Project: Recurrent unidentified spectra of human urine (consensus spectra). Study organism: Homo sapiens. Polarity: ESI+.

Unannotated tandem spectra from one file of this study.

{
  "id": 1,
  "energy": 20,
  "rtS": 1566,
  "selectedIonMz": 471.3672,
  "x": [50.0654, 62.0233, 83.8867, 124.8685, 133.9714, 136.1637, 152.8956, 153.1277, 153.1991, 156.9930, 168.9485, 178.2296, 203.1037, 233.0889, 275.0778, 337.9182, 339.1924, 369.7743, 369.9606, 395.8195, 406.0565, 426.5030, 471.3668],
  "RelativeIntensity": [2, 3, 1, 1, 2, 1, 1, 1, 2, 2, 2, 4, 3, 2, 2, 2, 2, 2, 2, 2, 2, 2, 100]
}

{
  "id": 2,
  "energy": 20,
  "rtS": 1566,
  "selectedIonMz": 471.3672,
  "x": [59.9721, 68.8859, 76.0896, 80.1062, 89.1215, 100.1045, 114.8700, 154.8683, 162.8317, 178.2280, 283.7036, 286.9908, 351.0401, 352.7528, 427.1352, 428.3902, 451.3418, 471.3665],
  "RelativeIntensity": [1, 1, 1, 1, 1, 1, 1, 2, 1, 5, 1, 1, 1, 2, 1, 1, 1, 100]
}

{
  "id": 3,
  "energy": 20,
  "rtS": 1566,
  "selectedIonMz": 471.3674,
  "x": [85.0858, 116.0067, 121.1156, 261.1454, 278.2955, 322.0430, 334.2840, 339.3759, 339.8122, 443.9219, 471.3664],
  "RelativeIntensity": [2, 2, 2, 2, 2, 2, 2, 2, 2, 2, 100]
}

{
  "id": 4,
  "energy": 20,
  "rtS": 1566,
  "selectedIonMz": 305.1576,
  "x": [305.1574],
  "RelativeIntensity": [100]
}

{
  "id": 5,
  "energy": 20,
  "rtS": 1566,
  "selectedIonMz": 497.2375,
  "x": [102.0023, 119.0198, 125.8355, 145.0102, 155.1196, 193.8742, 379.6823, 441.2113, 460.5320, 480.4087, 497.2370],
  "RelativeIntensity": [4, 3, 3, 4, 2, 3, 5, 6, 4, 5, 100]
}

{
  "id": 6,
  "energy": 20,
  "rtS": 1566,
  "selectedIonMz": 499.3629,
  "x": [63.0465, 83.9125, 92.9762, 100.9633, 133.0855, 148.1157, 165.8778, 178.2252, 191.2451, 230.0359, 230.0496, 279.3207, 307.0008, 334.1701, 384.1776, 411.8008, 499.3609],
  "RelativeIntensity": [2, 2, 2, 1, 2, 2, 2, 4, 2, 2, 1, 2, 1, 2, 2, 1, 100]
}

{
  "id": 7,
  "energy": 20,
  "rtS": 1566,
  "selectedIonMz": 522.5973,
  "x": [52.9158, 61.0156, 63.8840, 70.9076, 109.9614, 139.8328, 173.0781, 184.0734, 213.8831, 226.9665, 228.9978, 323.7110, 329.1954, 330.9572, 356.0368, 407.0590, 412.0728, 446.3743, 507.2755, 512.1792, 522.5969],
  "RelativeIntensity": [1, 3, 2, 1, 3, 2, 7, 3, 3, 3, 11, 3, 2, 3, 3, 2, 3, 3, 3, 3, 100]
}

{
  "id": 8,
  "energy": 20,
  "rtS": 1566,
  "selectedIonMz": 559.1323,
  "x": [91.8611, 128.0629, 178.2253, 220.9352, 257.7538, 301.0901, 364.1350, 391.0360, 394.4454, 559.1318],
  "RelativeIntensity": [4, 5, 9, 11, 5, 5, 6, 5, 5, 100]
}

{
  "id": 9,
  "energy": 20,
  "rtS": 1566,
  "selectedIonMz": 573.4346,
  "x": [97.0680, 98.0772, 106.8487, 112.9033, 120.0827, 128.1219, 156.8327, 174.0994, 192.7878, 195.8233, 200.7981, 268.1215, 326.8637, 389.6794, 403.2535, 559.3121, 573.4336],
  "RelativeIntensity": [6, 5, 4, 4, 4, 6, 7, 7, 6, 7, 7, 7, 3, 6, 5, 7, 100]
}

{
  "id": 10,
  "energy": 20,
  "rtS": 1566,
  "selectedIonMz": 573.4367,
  "x": [89.0600, 189.9871, 190.0797, 190.9922, 210.0153, 224.2467, 291.1225, 319.9308, 330.0330, 336.3715, 371.3143, 398.7010, 560.1494, 573.4335],
  "RelativeIntensity": [6, 7, 8, 7, 6, 6, 7, 7, 7, 7, 7, 7, 7, 100]
}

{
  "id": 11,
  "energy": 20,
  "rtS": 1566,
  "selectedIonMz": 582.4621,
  "x": [52.9565, 56.0453, 56.9663, 76.9764, 89.0597, 106.1335, 154.8450, 174.8933, 177.1119, 187.8830, 197.1214, 221.0720, 257.2481, 282.7396, 283.2633, 310.3421, 349.9828, 351.9585, 374.2224, 384.7822],
  "RelativeIntensity": [4, 4, 5, 4, 8, 4, 2, 2, 5, 5, 3, 4, 5, 4, 100, 4, 4, 4, 5, 5]
}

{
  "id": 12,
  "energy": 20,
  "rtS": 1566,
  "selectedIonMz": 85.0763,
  "x": [56.0497, 85.0762],
  "RelativeIntensity": [1, 100]
}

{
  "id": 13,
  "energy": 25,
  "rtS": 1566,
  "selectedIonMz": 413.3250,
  "x": [76.9524, 80.9480, 82.9451, 86.9565, 96.8749, 107.9670, 207.1983, 239.9692, 244.8826, 250.9009, 258.9616, 296.8854, 314.0382, 372.1666, 413.3245],
  "RelativeIntensity": [1, 2, 1, 1, 1, 1, 1, 1, 1, 2, 1, 1, 1, 1, 100]
}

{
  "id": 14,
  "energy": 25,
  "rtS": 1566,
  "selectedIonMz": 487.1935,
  "x": [61.0399, 118.9263, 137.0601, 142.8821, 159.1173, 161.0598, 163.0758, 167.0933, 189.0927, 192.9817, 215.1075, 217.9657, 233.1179, 234.1215, 245.0922, 251.1286, 267.0520, 275.1288, 277.0714, 281.1094, 283.0501, 301.0604, 301.0953, 311.1412, 311.1841, 311.2061, 329.0337, 329.0541, 347.0460, 365.0558, 370.0643, 386.4567, 389.0571, 417.0528, 417.6688, 469.1893],
  "RelativeIntensity": [24, 2, 12, 2, 5, 4, 2, 2, 2, 2, 2, 2, 100, 3, 2, 56, 3, 2, 4, 2, 8, 8, 3, 4, 3, 3, 2, 7, 7, 7, 2, 2, 3, 2, 2, 4]
}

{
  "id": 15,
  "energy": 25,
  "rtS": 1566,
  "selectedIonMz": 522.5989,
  "x": [53.9055, 57.9107, 74.9260, 90.9765, 97.0899, 106.9669, 107.0056, 121.9046, 173.1525, 178.2279, 178.8375, 229.9404, 245.1020, 283.9778, 374.4505, 396.2984, 506.2008, 522.5983],
  "RelativeIntensity": [7, 6, 7, 7, 4, 6, 6, 4, 7, 11, 6, 7, 7, 6, 5, 6, 7, 100]
}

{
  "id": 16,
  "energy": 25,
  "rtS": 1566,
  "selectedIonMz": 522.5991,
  "x": [63.9571, 89.0597, 90.9768, 133.0863, 229.1556, 246.7575, 362.3276, 389.4806, 522.5983],
  "RelativeIntensity": [1, 2, 2, 3, 1, 1, 2, 2, 100]
}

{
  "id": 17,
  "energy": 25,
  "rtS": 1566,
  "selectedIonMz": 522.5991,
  "x": [53.9140, 65.9178, 163.1559, 172.8304, 219.2094, 245.8841, 269.1464, 310.2638, 335.1618, 339.7816, 341.0497, 354.7087, 373.7807, 475.8813, 522.5984],
  "RelativeIntensity": [2, 2, 2, 1, 2, 2, 2, 2, 2, 2, 2, 2, 2, 2, 100]
}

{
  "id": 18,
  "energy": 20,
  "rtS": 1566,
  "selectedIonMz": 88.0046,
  "x": [55.0328, 59.0683, 70.0654, 72.9981],
  "RelativeIntensity": [10, 18, 100, 18]
}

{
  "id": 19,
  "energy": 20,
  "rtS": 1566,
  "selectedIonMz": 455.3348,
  "x": [74.8873, 90.9767, 99.9406, 116.1400, 174.0365, 178.2251, 183.8662, 195.9599, 234.9286, 238.9075, 242.0550, 260.8885, 261.2792, 306.8947, 307.8936, 361.7595, 390.8033, 455.3348],
  "RelativeIntensity": [1, 5, 3, 3, 3, 8, 1, 2, 2, 4, 2, 2, 2, 5, 6, 2, 3, 100]
}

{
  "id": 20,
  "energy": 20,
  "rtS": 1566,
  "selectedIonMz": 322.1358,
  "x": [151.0966, 257.8433, 258.8452, 275.8540, 276.8557, 277.0963, 278.1001, 299.0624, 322.1352],
  "RelativeIntensity": [1, 1, 3, 1, 5, 2, 1, 3, 100]
}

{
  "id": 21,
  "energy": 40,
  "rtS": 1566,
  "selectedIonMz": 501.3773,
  "x": [73.9581, 82.0849, 82.9451, 90.9768, 123.8476, 132.9420, 178.2263, 184.8888, 189.8970, 204.9498, 221.8014, 242.9342, 253.9275, 269.8389, 312.9998, 327.1497, 378.8549, 398.8313, 483.4214, 485.0961, 501.3768],
  "RelativeIntensity": [3, 4, 6, 7, 5, 2, 7, 5, 4, 3, 5, 4, 4, 4, 5, 4, 2, 5, 5, 5, 100]
}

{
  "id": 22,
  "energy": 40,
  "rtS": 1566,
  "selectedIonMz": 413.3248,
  "x": [80.9479, 106.9494, 114.8751, 132.9810, 190.8092, 352.8938, 376.1237, 406.0240, 413.3243],
  "RelativeIntensity": [5, 2, 3, 2, 3, 2, 3, 3, 100]
}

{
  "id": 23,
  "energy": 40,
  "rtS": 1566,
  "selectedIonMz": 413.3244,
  "x": [80.9480, 89.9969, 98.9047, 101.1352, 134.0663, 178.8370, 181.9086, 182.0578, 188.9523, 216.2142, 216.2260, 266.7546, 335.9108, 346.1036, 413.3243],
  "RelativeIntensity": [4, 1, 2, 2, 2, 1, 2, 1, 1, 2, 1, 2, 2, 2, 100]
}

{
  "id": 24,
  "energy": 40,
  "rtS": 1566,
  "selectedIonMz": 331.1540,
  "x": [64.0005, 141.0730, 161.8880, 178.2262, 179.9922, 194.8888, 197.9249, 204.8731, 204.8837, 213.7773, 239.2753, 274.9297, 291.1525, 331.1534],
  "RelativeIntensity": [3, 5, 5, 9, 6, 9, 6, 8, 10, 5, 5, 6, 5, 100]
}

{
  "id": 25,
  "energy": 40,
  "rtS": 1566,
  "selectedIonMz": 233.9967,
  "x": [95.8559, 98.0602, 117.0344, 126.9828, 153.9832, 175.0037, 178.2247, 192.9702, 198.0197, 199.9975, 210.9806, 221.7824, 228.9912, 233.9972],
  "RelativeIntensity": [4, 33, 5, 14, 4, 56, 6, 23, 9, 3, 100, 5, 7, 15]
}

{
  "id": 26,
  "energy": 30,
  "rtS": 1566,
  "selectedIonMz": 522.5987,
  "x": [80.9480, 90.9767, 522.5980],
  "RelativeIntensity": [1, 2, 100]
}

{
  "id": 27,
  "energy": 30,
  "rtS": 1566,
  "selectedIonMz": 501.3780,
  "x": [64.9020, 80.9479, 90.9767, 103.8789, 107.9668, 116.0843, 134.8398, 161.9863, 165.8192, 178.2078, 184.8893, 193.0264, 202.0428, 229.8335, 253.8706, 280.7616, 284.8149, 303.0675, 325.1281, 371.1638, 462.9095, 501.3768],
  "RelativeIntensity": [1, 6, 5, 2, 2, 2, 2, 1, 2, 1, 3, 2, 1, 2, 2, 2, 2, 2, 2, 7, 2, 100]
}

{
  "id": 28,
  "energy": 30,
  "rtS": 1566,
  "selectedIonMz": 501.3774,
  "x": [80.9480, 81.8711, 83.9001, 85.9854, 90.9768, 148.9914, 158.9148, 189.9035, 239.0300, 262.7224, 301.9734, 317.8549, 371.1623, 386.9894, 501.3773],
  "RelativeIntensity": [6, 4, 3, 2, 5, 3, 2, 3, 3, 3, 3, 4, 4, 4, 100]
}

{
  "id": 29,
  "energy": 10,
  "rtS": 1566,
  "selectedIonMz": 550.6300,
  "x": [495.2664, 550.6290],
  "RelativeIntensity": [4, 100]
}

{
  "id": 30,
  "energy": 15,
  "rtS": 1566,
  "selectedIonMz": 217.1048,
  "x": [80.9481, 217.1047],
  "RelativeIntensity": [1, 100]
}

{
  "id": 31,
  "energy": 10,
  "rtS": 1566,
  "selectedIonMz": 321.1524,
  "x": [184.8889, 252.8766, 321.1520],
  "RelativeIntensity": [2, 7, 100]
}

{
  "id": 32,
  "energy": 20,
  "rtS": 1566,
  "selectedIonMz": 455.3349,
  "x": [90.9762, 238.9073, 455.3347],
  "RelativeIntensity": [2, 1, 100]
}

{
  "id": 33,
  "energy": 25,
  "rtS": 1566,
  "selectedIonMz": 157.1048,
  "x": [74.9377, 92.9483, 97.9535, 98.0602, 98.0964, 98.9614, 110.9587, 111.0553, 113.0786, 114.0913, 115.9642, 116.9720, 133.9748, 157.1047],
  "RelativeIntensity": [31, 36, 2, 4, 1, 1, 4, 2, 1, 2, 100, 5, 14, 42]
}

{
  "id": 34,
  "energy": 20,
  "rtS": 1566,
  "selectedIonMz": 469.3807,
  "x": [178.2259, 287.1749, 469.3797],
  "RelativeIntensity": [1, 8, 100]
}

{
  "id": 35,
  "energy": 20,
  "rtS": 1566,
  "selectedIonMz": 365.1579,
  "x": [365.1578],
  "RelativeIntensity": [100]
}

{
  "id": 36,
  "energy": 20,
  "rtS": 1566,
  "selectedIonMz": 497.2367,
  "x": [497.2369],
  "RelativeIntensity": [100]
}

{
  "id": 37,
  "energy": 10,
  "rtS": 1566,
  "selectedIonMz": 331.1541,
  "x": [266.8732, 289.8894, 307.9398, 308.9369, 331.1536],
  "RelativeIntensity": [4, 2, 1, 1, 100]
}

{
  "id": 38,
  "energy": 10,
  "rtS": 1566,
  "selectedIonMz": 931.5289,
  "x": [286.9864, 931.5270],
  "RelativeIntensity": [4, 100]
}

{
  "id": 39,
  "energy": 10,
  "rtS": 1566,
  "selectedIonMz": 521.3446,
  "x": [520.5083, 521.2543, 521.3083, 521.3449],
  "RelativeIntensity": [1, 2, 8, 100]
}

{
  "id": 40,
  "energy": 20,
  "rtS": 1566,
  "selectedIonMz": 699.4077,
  "x": [57.0691, 71.0847, 85.1003, 89.0589, 104.9996, 133.0852, 177.1113, 184.0725, 264.2681, 265.2712, 283.2626, 311.2939, 312.2972, 331.1875, 369.3511, 370.3546, 425.3255, 439.3414, 518.4925, 519.4961, 699.4075],
  "RelativeIntensity": [1, 1, 1, 3, 1, 3, 1, 1, 6, 1, 1, 6, 1, 4, 5, 1, 1, 1, 3, 1, 100]
}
